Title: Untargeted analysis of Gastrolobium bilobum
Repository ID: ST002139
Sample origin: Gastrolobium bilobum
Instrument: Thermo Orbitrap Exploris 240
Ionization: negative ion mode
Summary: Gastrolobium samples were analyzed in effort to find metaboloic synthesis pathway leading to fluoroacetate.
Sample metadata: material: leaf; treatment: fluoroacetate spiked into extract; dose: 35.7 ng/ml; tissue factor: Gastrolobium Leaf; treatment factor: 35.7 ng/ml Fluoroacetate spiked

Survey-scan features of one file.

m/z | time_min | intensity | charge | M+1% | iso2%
418.2198 | 0.18 | 2.6e5 | 1 | 18 | -
179.0098 | 0.18 | 2.3e5 | - | - | -
121.0295 | 0.18 | 2.1e5 | - | - | -
255.1602 | 0.18 | 1.7e5 | - | - | -
241.1445 | 0.18 | 1.6e5 | - | - | -
312.9942 | 0.18 | 1.5e5 | - | - | -
422.3046 | 0.18 | 1.1e5 | - | - | -
400.1975 | 0.18 | 1.1e5 | - | - | -
249.9982 | 0.18 | 1.1e5 | - | - | -
401.2658 | 0.18 | 1.1e5 | - | - | -
384.2758 | 0.18 | 1.0e5 | - | - | -
267.0662 | 0.18 | 8.8e4 | - | - | -
487.2488 | 0.18 | 7.9e4 | - | - | -
351.1810 | 0.18 | 7.1e4 | - | - | -
492.2926 | 0.18 | 6.9e4 | - | - | -
225.0768 | 0.18 | 6.8e4 | - | - | -
605.3569 | 0.18 | 6.7e4 | - | - | -
174.9820 | 0.18 | 5.8e4 | - | - | -
217.0355 | 0.18 | 5.4e4 | - | - | -
301.2023 | 0.18 | 5.3e4 | - | - | -
357.2284 | 0.18 | 5.2e4 | - | - | -
241.1560 | 0.18 | 5.2e4 | - | - | -
337.1735 | 0.19 | 5.8e5 | - | - | -
320.1827 | 0.19 | 4.7e5 | 1 | 19 | -
433.3280 | 0.19 | 4.3e5 | - | - | -
476.2979 | 0.19 | 4.1e5 | 1 | 29 | -
274.1773 | 0.19 | 4.0e5 | - | - | -
416.3384 | 0.19 | 3.6e5 | 1 | 27 | -
449.3238 | 0.19 | 3.2e5 | 1 | 25 | -
200.1040 | 0.19 | 2.4e5 | - | - | -
299.1500 | 0.19 | 2.1e5 | - | - | -
209.1547 | 0.19 | 1.7e5 | - | - | -
310.1541 | 0.19 | 1.6e5 | - | - | -
499.1716 | 0.19 | 1.4e5 | - | - | -
259.1188 | 0.19 | 1.2e5 | - | - | -
406.3096 | 0.19 | 1.1e5 | - | - | -
223.0285 | 0.19 | 1.0e5 | - | - | -
257.1395 | 0.19 | 8.0e4 | - | - | -
312.1523 | 0.19 | 6.2e4 | - | - | -
327.2542 | 0.19 | 5.7e4 | - | - | -
245.0667 | 0.19 | 5.6e4 | - | - | -
225.1495 | 0.19 | 4.9e4 | - | - | -
219.0985 | 0.19 | 5.8e5 | - | - | -
463.3026 | 0.19 | 5.4e5 | 1 | 26 | -
446.3126 | 0.19 | 4.4e5 | - | - | -
165.0557 | 0.19 | 4.3e5 | - | - | -
99.0199 | 0.19 | 2.8e5 | - | - | -
436.2832 | 0.19 | 1.6e5 | 1 | 31 | 44
327.1604 | 0.19 | 1.5e5 | - | - | -
241.0390 | 0.19 | 1.3e5 | - | - | -
287.0445 | 0.19 | 1.3e5 | - | - | -
449.2793 | 0.19 | 1.1e5 | - | - | -
167.8367 | 0.19 | 1.0e5 | - | - | -
203.1037 | 0.19 | 9.6e4 | - | - | -
229.1809 | 0.19 | 9.3e4 | - | - | -
199.0613 | 0.19 | 9.2e4 | - | - | -
407.1688 | 0.19 | 8.5e4 | - | - | -
316.1402 | 0.19 | 7.1e4 | - | - | -
287.0862 | 0.19 | 7.0e4 | - | - | -
233.1031 | 0.19 | 6.6e4 | - | - | -
427.3432 | 0.19 | 5.7e4 | - | - | -
355.2490 | 0.19 | 5.5e4 | - | - | -
356.1712 | 0.19 | 1.5e5 | - | - | -
254.1397 | 0.19 | 1.2e5 | - | - | -
209.0699 | 0.19 | 7.3e4 | - | - | -
231.0511 | 0.19 | 6.7e4 | - | - | -
313.2022 | 0.19 | 4.8e5 | 1 | 20 | -
453.2583 | 0.19 | 2.6e5 | 1 | 20 | -
466.1720 | 0.19 | 1.6e5 | - | - | -
407.2529 | 0.19 | 1.4e5 | - | - | -
483.1620 | 0.19 | 9.4e4 | - | - | -
456.1432 | 0.19 | 6.1e4 | - | - | -
313.2385 | 0.20 | 3.9e5 | 1 | 23 | -
186.9199 | 0.20 | 2.4e5 | - | - | -
439.1905 | 0.20 | 1.2e5 | - | - | -
458.2392 | 0.20 | 1.0e5 | - | - | -
321.2103 | 0.20 | 8.6e4 | - | - | -
395.2441 | 0.20 | 8.3e4 | - | - | -
479.2976 | 0.20 | 7.7e4 | - | - | -
301.1042 | 0.20 | 7.2e4 | - | - | -
296.2232 | 0.20 | 6.5e4 | - | - | -
270.1712 | 0.20 | 6.0e4 | - | - | -
183.0663 | 0.20 | 5.8e4 | - | - | -
188.9157 | 0.20 | 5.4e4 | - | - | -
262.1449 | 0.20 | 4.7e4 | - | - | -
483.1024 | 0.20 | 6.4e5 | 1 | 23 | 99
315.2542 | 0.20 | 5.0e5 | 1 | 18 | -
331.1875 | 0.20 | 3.4e5 | 1 | 22 | -
183.0047 | 0.20 | 3.1e5 | - | - | -
500.0920 | 0.20 | 2.8e5 | 1 | 26 | 91
135.9710 | 0.20 | 2.7e5 | - | - | -
227.1289 | 0.20 | 2.0e5 | - | - | -
475.0713 | 0.20 | 1.5e5 | - | - | -
333.1668 | 0.20 | 1.2e5 | - | - | -
473.0735 | 0.20 | 1.2e5 | - | - | -
303.1560 | 0.20 | 1.2e5 | - | - | -
171.0299 | 0.20 | 1.0e5 | - | - | -
320.1463 | 0.20 | 9.7e4 | - | - | -
284.1139 | 0.20 | 8.8e4 | - | - | -
382.1847 | 0.20 | 8.3e4 | - | - | -
345.2029 | 0.20 | 4.9e4 | - | - | -
316.1765 | 0.20 | 4.8e4 | - | - | -
112.9373 | 0.20 | 4.8e4 | - | - | -
495.2569 | 0.20 | 1.7e5 | 1 | 33 | 25
378.2504 | 0.20 | 1.6e5 | - | - | -
249.1496 | 0.20 | 1.3e5 | - | - | -
98.0247 | 0.20 | 1.1e5 | - | - | -
345.1320 | 0.20 | 8.4e4 | - | - | -
282.2075 | 0.20 | 7.6e4 | - | - | -
477.2818 | 0.20 | 7.6e4 | - | - | -
527.2671 | 0.20 | 7.4e4 | - | - | -
195.0662 | 0.20 | 6.8e4 | - | - | -
319.1510 | 0.20 | 6.7e4 | - | - | -
435.2714 | 0.20 | 6.4e4 | - | - | -
439.1531 | 0.20 | 5.6e4 | - | - | -
216.0989 | 0.20 | 3.6e5 | - | - | -
279.0946 | 0.20 | 3.1e5 | - | - | -
51.0315 | 0.20 | 1.3e5 | - | - | -
239.0562 | 0.20 | 1.2e5 | - | - | -
420.2356 | 0.20 | 1.1e5 | - | - | -
330.0919 | 0.20 | 8.2e4 | - | - | -
304.1685 | 0.20 | 7.8e4 | - | - | -
393.1965 | 0.20 | 7.4e4 | - | - | -
270.0732 | 0.20 | 6.3e4 | - | - | -
79.0176 | 0.20 | 4.9e4 | - | - | -
314.0129 | 0.21 | 3.1e5 | - | - | -
225.1133 | 0.21 | 1.9e5 | 1 | 15 | -
235.9967 | 0.21 | 1.4e5 | - | - | -
200.0201 | 0.21 | 1.3e5 | - | - | -
207.0776 | 0.21 | 1.0e5 | - | - | -
259.0033 | 0.21 | 9.5e4 | - | - | -
279.1633 | 0.21 | 9.5e4 | - | - | -
377.0698 | 0.21 | 7.6e4 | - | - | -
423.0749 | 0.21 | 5.7e4 | - | - | -
312.1241 | 0.21 | 4.9e4 | - | - | -
621.3472 | 0.21 | 4.8e4 | - | - | -
291.1603 | 0.21 | 4.8e4 | - | - | -
225.0170 | 0.21 | 3.0e5 | - | - | -
57.9757 | 0.21 | 2.2e5 | - | - | -
158.9249 | 0.21 | 1.8e5 | - | - | -
155.8742 | 0.21 | 1.2e5 | - | - | -
157.8721 | 0.21 | 7.7e4 | - | - | -
136.8917 | 0.21 | 5.4e4 | - | - | -
307.1894 | 0.21 | 5.3e4 | - | - | -
299.1865 | 0.21 | 3.2e5 | 1 | 18 | -
418.2197 | 0.21 | 2.2e5 | 1 | 21 | -
449.3233 | 0.21 | 1.7e5 | 1 | 24 | -
332.0222 | 0.21 | 1.0e5 | - | - | -
488.2442 | 0.21 | 5.9e4 | - | - | -
465.3184 | 0.21 | 5.5e4 | - | - | -
115.0037 | 0.21 | 5.1e4 | - | - | -
250.0058 | 0.21 | 4.3e5 | - | - | -
472.2488 | 0.21 | 3.7e5 | 1 | 26 | -
455.2587 | 0.21 | 1.6e5 | - | - | -
252.0028 | 0.21 | 1.5e5 | - | - | -
409.2531 | 0.21 | 9.7e4 | - | - | -
163.9857 | 0.21 | 6.2e4 | - | - | -
445.2298 | 0.21 | 6.1e4 | - | - | -
334.1877 | 0.21 | 5.7e4 | - | - | -
223.0976 | 0.21 | 5.2e4 | - | - | -
329.2335 | 0.22 | 6.1e5 | 1 | 20 | -
211.0612 | 0.22 | 2.3e5 | - | - | -
371.1165 | 0.22 | 6.1e4 | - | - | -
267.1602 | 0.22 | 5.4e5 | 1 | 16 | -
308.1213 | 0.22 | 1.4e5 | - | - | -
270.2076 | 0.22 | 1.1e5 | - | - | -
392.2294 | 0.22 | 8.7e4 | - | - | -
219.9500 | 0.22 | 5.9e4 | - | - | -
151.0400 | 0.22 | 5.5e4 | - | - | -
330.1558 | 0.22 | 5.4e4 | - | - | -
146.9659 | 0.22 | 5.3e5 | - | - | -
115.0149 | 0.22 | 1.9e5 | - | - | -
199.0975 | 0.22 | 1.5e5 | - | - | -
201.1497 | 0.22 | 1.2e5 | - | - | -
159.0663 | 0.22 | 9.4e4 | - | - | -
207.9186 | 0.22 | 9.1e4 | - | - | -
238.0721 | 0.22 | 8.7e4 | - | - | -
351.2139 | 0.22 | 8.4e4 | - | - | -
357.1004 | 0.22 | 7.6e4 | - | - | -
153.8686 | 0.22 | 5.9e4 | - | - | -
231.0874 | 0.22 | 5.2e4 | - | - | -
366.1995 | 0.22 | 2.0e5 | - | - | -
349.2095 | 0.22 | 1.8e5 | - | - | -
141.0921 | 0.22 | 1.7e5 | - | - | -
169.8340 | 0.22 | 1.3e5 | - | - | -
256.1917 | 0.22 | 1.3e5 | - | - | -
404.1928 | 0.22 | 1.2e5 | 1 | 34 | -
279.1578 | 0.22 | 1.1e5 | - | - | -
213.8796 | 0.22 | 8.7e4 | - | - | -
406.2083 | 0.22 | 6.1e4 | - | - | -
317.1727 | 0.22 | 6.0e4 | - | - | -
390.2132 | 0.22 | 5.9e4 | - | - | -
155.8657 | 0.22 | 5.4e4 | - | - | -
253.1445 | 0.23 | 5.4e5 | 1 | 17 | -
256.1555 | 0.23 | 3.8e5 | - | - | -
327.2178 | 0.23 | 2.5e5 | 1 | 25 | -
274.0933 | 0.23 | 2.4e5 | - | - | -
265.1414 | 0.23 | 2.2e5 | - | - | -
171.1027 | 0.23 | 2.0e5 | - | - | -
287.2228 | 0.23 | 1.7e5 | 1 | 21 | -
134.8947 | 0.23 | 1.6e5 | - | - | -
306.1194 | 0.23 | 1.5e5 | - | - | -
306.1560 | 0.23 | 1.5e5 | - | - | -
339.1802 | 0.23 | 1.3e5 | - | - | -
291.1238 | 0.23 | 1.0e5 | - | - | -
474.2347 | 0.23 | 8.2e4 | - | - | -
183.0663 | 0.23 | 6.5e4 | - | - | -
221.0819 | 0.23 | 6.0e5 | 1 | 14 | -
313.2020 | 0.23 | 2.1e5 | - | - | -
297.1344 | 0.23 | 2.0e5 | - | - | -
329.1970 | 0.23 | 1.5e5 | - | - | -
282.1712 | 0.23 | 9.3e4 | - | - | -
315.1814 | 0.23 | 1.2e5 | - | - | -
395.0989 | 0.23 | 9.6e4 | - | - | -
213.0155 | 0.23 | 6.8e4 | - | - | -
399.2750 | 0.23 | 6.2e4 | - | - | -
292.1404 | 0.23 | 5.3e4 | - | - | -
129.0193 | 0.23 | 5.1e5 | - | - | -
336.9990 | 0.23 | 5.0e5 | 1 | 10 | -
305.1718 | 0.23 | 4.4e5 | - | - | -
251.1270 | 0.23 | 2.2e5 | - | - | -
278.1532 | 0.23 | 1.6e5 | - | - | -
359.0984 | 0.23 | 1.2e5 | - | - | -
310.1637 | 0.23 | 9.0e4 | - | - | -
231.9920 | 0.23 | 8.2e4 | - | - | -
272.9345 | 0.23 | 8.0e4 | - | - | -
388.1065 | 0.23 | 7.1e4 | - | - | -
306.1348 | 0.23 | 7.1e4 | - | - | -
85.0295 | 0.23 | 6.7e4 | - | - | -
263.0409 | 0.23 | 5.5e4 | - | - | -
312.0674 | 0.23 | 4.7e4 | - | - | -
336.9195 | 0.24 | 2.1e5 | - | - | -
167.0020 | 0.24 | 2.0e5 | - | - | -
166.8969 | 0.24 | 1.8e5 | - | - | -
338.9163 | 0.24 | 1.4e5 | - | - | -
240.1606 | 0.24 | 1.3e5 | - | - | -
342.1014 | 0.24 | 1.3e5 | - | - | -
235.0976 | 0.24 | 1.3e5 | - | - | -
159.1027 | 0.24 | 1.2e5 | - | - | -
303.1601 | 0.24 | 1.2e5 | - | - | -
243.9413 | 0.24 | 9.9e4 | - | - | -
212.0565 | 0.24 | 8.3e4 | - | - | -
318.2032 | 0.24 | 7.1e4 | - | - | -
171.8315 | 0.24 | 7.1e4 | - | - | -
99.0088 | 0.24 | 6.6e4 | - | - | -
613.3064 | 0.24 | 4.9e4 | - | - | -
323.1824 | 0.24 | 4.6e5 | 1 | 16 | -
272.1868 | 0.24 | 2.5e5 | - | - | -
296.1634 | 0.24 | 1.6e5 | - | - | -
253.1084 | 0.24 | 1.4e5 | - | - | -
167.8367 | 0.24 | 1.2e5 | - | - | -
196.0251 | 0.24 | 1.2e5 | - | - | -
253.0848 | 0.24 | 7.4e4 | - | - | -
317.1969 | 0.24 | 6.8e4 | - | - | -
300.9215 | 0.24 | 4.6e5 | - | - | -
255.8222 | 0.24 | 2.8e5 | - | - | -
254.1763 | 0.24 | 2.1e5 | - | - | -
237.1109 | 0.24 | 1.2e5 | - | - | -
315.0539 | 0.24 | 1.0e5 | - | - | -
197.8079 | 0.24 | 4.3e5 | - | - | -
291.1562 | 0.24 | 3.5e5 | - | - | -
224.8035 | 0.24 | 3.4e5 | - | - | -
208.8502 | 0.24 | 3.2e5 | - | - | -
226.8012 | 0.24 | 2.4e5 | - | - | -
206.8524 | 0.24 | 2.3e5 | - | - | -
316.7391 | 0.24 | 2.2e5 | - | - | -
273.0435 | 0.24 | 1.9e5 | - | - | -
290.0881 | 0.24 | 1.6e5 | - | - | -
285.1706 | 0.24 | 1.3e5 | - | - | -
318.7371 | 0.24 | 1.2e5 | - | - | -
210.8471 | 0.24 | 8.0e4 | - | - | -
328.0623 | 0.24 | 6.4e4 | - | - | -
371.2437 | 0.24 | 5.4e4 | - | - | -
195.8109 | 0.25 | 3.6e5 | - | - | -
257.8192 | 0.25 | 2.8e5 | - | - | -
241.1062 | 0.25 | 2.6e5 | - | - | -
345.1921 | 0.25 | 1.6e5 | - | - | -
330.0411 | 0.25 | 1.6e5 | - | - | -
297.1702 | 0.25 | 1.5e5 | - | - | -
117.0418 | 0.25 | 1.4e5 | - | - | -
314.0463 | 0.25 | 1.3e5 | - | - | -
286.0516 | 0.25 | 1.0e5 | - | - | -
259.8161 | 0.25 | 1.0e5 | - | - | -
335.1500 | 0.25 | 1.0e5 | - | - | -
319.0485 | 0.25 | 9.9e4 | - | - | -
357.2284 | 0.25 | 9.6e4 | - | - | -
213.9638 | 0.25 | 9.2e4 | - | - | -
258.0957 | 0.25 | 8.8e4 | - | - | -
410.1617 | 0.25 | 8.4e4 | - | - | -
233.0126 | 0.25 | 8.1e4 | - | - | -
180.0377 | 0.25 | 7.3e4 | - | - | -
397.2236 | 0.25 | 7.1e4 | - | - | -
369.2258 | 0.25 | 6.9e4 | - | - | -
432.2792 | 0.25 | 6.9e4 | - | - | -
303.1813 | 0.25 | 6.1e4 | - | - | -
201.8021 | 0.25 | 5.1e4 | - | - | -
329.2335 | 0.25 | 4.7e5 | 1 | 19 | -
93.0079 | 0.25 | 4.5e5 | - | - | -
273.1709 | 0.25 | 2.6e5 | - | - | -
199.8050 | 0.25 | 2.4e5 | - | - | -
271.0011 | 0.25 | 1.8e5 | - | - | -
127.1128 | 0.25 | 1.7e5 | - | - | -
272.9989 | 0.25 | 1.4e5 | - | - | -
226.1450 | 0.25 | 1.1e5 | - | - | -
207.0662 | 0.25 | 1.0e5 | - | - | -
191.0562 | 0.25 | 1.0e5 | - | - | -
179.0713 | 0.25 | 7.6e4 | - | - | -
392.2291 | 0.25 | 7.4e4 | - | - | -
417.2109 | 0.25 | 5.0e4 | - | - | -
68.0142 | 0.25 | 4.8e4 | - | - | -
433.1083 | 0.25 | 4.8e4 | - | - | -
297.1531 | 0.25 | 6.2e5 | 1 | 23 | 12
406.2084 | 0.25 | 4.5e5 | - | - | -
293.1395 | 0.25 | 3.4e5 | 1 | 22 | -
168.9634 | 0.25 | 2.5e5 | - | - | -
271.1550 | 0.25 | 1.5e5 | - | - | -
457.2059 | 0.25 | 1.4e5 | - | - | -
353.1606 | 0.25 | 9.7e4 | - | - | -
223.0957 | 0.25 | 7.1e4 | - | - | -
381.1922 | 0.25 | 6.2e4 | - | - | -
383.2065 | 0.25 | 5.5e4 | - | - | -
278.0882 | 0.25 | 4.8e4 | - | - | -
256.1126 | 0.25 | 4.7e5 | 1 | 15 | -
329.1972 | 0.25 | 3.6e5 | 1 | 23 | -
189.0769 | 0.25 | 3.0e5 | - | - | -
196.9761 | 0.25 | 1.5e5 | - | - | -
285.1345 | 0.25 | 1.2e5 | - | - | -
426.1351 | 0.25 | 1.1e5 | - | - | -
367.1764 | 0.25 | 1.0e5 | - | - | -
289.1657 | 0.25 | 9.0e4 | - | - | -
364.1613 | 0.25 | 7.4e4 | - | - | -
197.9632 | 0.25 | 7.0e4 | - | - | -
211.0615 | 0.25 | 5.7e4 | - | - | -
361.2233 | 0.26 | 3.2e5 | 1 | 28 | -
270.0201 | 0.26 | 2.5e5 | - | - | -
275.1502 | 0.26 | 2.3e5 | - | - | -
279.1603 | 0.26 | 2.1e5 | - | - | -
315.1814 | 0.26 | 2.0e5 | - | - | -
371.1712 | 0.26 | 1.9e5 | - | - | -
339.1450 | 0.26 | 1.8e5 | - | - | -
177.0404 | 0.26 | 1.8e5 | - | - | -
225.1132 | 0.26 | 1.6e5 | - | - | -
223.0743 | 0.26 | 1.6e5 | - | - | -
315.2177 | 0.26 | 1.4e5 | - | - | -
273.1345 | 0.26 | 8.3e4 | - | - | -
267.1237 | 0.26 | 7.6e4 | - | - | -
357.1920 | 0.26 | 6.7e4 | - | - | -
397.1847 | 0.26 | 5.3e5 | - | - | -
325.1293 | 0.26 | 4.9e5 | - | - | -
429.1219 | 0.26 | 4.8e5 | - | - | -
245.0965 | 0.26 | 4.8e5 | - | - | -
287.0225 | 0.26 | 4.7e5 | - | - | -
272.0753 | 0.26 | 3.7e5 | - | - | -
179.0350 | 0.26 | 3.1e5 | - | - | -
257.1395 | 0.26 | 2.8e5 | - | - | -
143.1078 | 0.26 | 2.2e5 | - | - | -
241.1445 | 0.26 | 2.0e5 | - | - | -
304.0126 | 0.26 | 1.9e5 | - | - | -
291.1999 | 0.26 | 1.8e5 | - | - | -
276.9935 | 0.26 | 1.8e5 | - | - | -
308.0922 | 0.26 | 1.8e5 | - | - | -
165.0190 | 0.26 | 1.7e5 | - | - | -
125.0973 | 0.26 | 1.6e5 | - | - | -
351.0877 | 0.26 | 1.4e5 | - | - | -
271.0592 | 0.26 | 1.3e5 | - | - | -
305.2158 | 0.26 | 1.3e5 | - | - | -
225.0770 | 0.26 | 1.2e5 | - | - | -
245.0564 | 0.26 | 1.1e5 | - | - | -
241.0713 | 0.26 | 1.1e5 | - | - | -
283.1551 | 0.26 | 1.1e5 | - | - | -
299.1136 | 0.26 | 7.4e4 | - | - | -
327.1451 | 0.26 | 6.8e4 | - | - | -
259.1188 | 0.26 | 6.8e4 | - | - | -
143.0350 | 0.26 | 6.7e4 | - | - | -
271.1189 | 0.26 | 5.7e4 | - | - | -
154.9986 | 0.26 | 5.4e4 | - | - | -
320.1340 | 0.26 | 5.2e4 | - | - | -
235.9968 | 0.26 | 5.8e5 | - | - | -
438.1772 | 0.26 | 4.4e5 | 1 | 28 | -
243.1238 | 0.26 | 3.1e5 | - | - | -
213.1133 | 0.26 | 2.5e5 | - | - | -
277.1843 | 0.26 | 2.3e5 | - | - | -
117.0193 | 0.26 | 1.7e5 | - | - | -
227.1290 | 0.26 | 1.7e5 | - | - | -
200.1292 | 0.26 | 1.6e5 | - | - | -
213.0768 | 0.26 | 1.2e5 | - | - | -
297.0980 | 0.26 | 1.1e5 | - | - | -
239.1290 | 0.26 | 1.0e5 | - | - | -
99.0088 | 0.26 | 9.7e4 | - | - | -
374.1456 | 0.26 | 7.0e4 | - | - | -
229.0717 | 0.26 | 6.2e4 | - | - | -
195.0300 | 0.26 | 5.4e4 | - | - | -
211.1339 | 0.26 | 3.7e5 | - | - | -
251.9795 | 0.26 | 3.3e5 | - | - | -
137.0244 | 0.26 | 2.9e5 | - | - | -
199.0975 | 0.26 | 2.7e5 | - | - | -
169.0144 | 0.26 | 2.5e5 | - | - | -
115.0764 | 0.26 | 2.0e5 | - | - | -
229.1081 | 0.26 | 1.8e5 | - | - | -
283.0824 | 0.26 | 1.5e5 | - | - | -
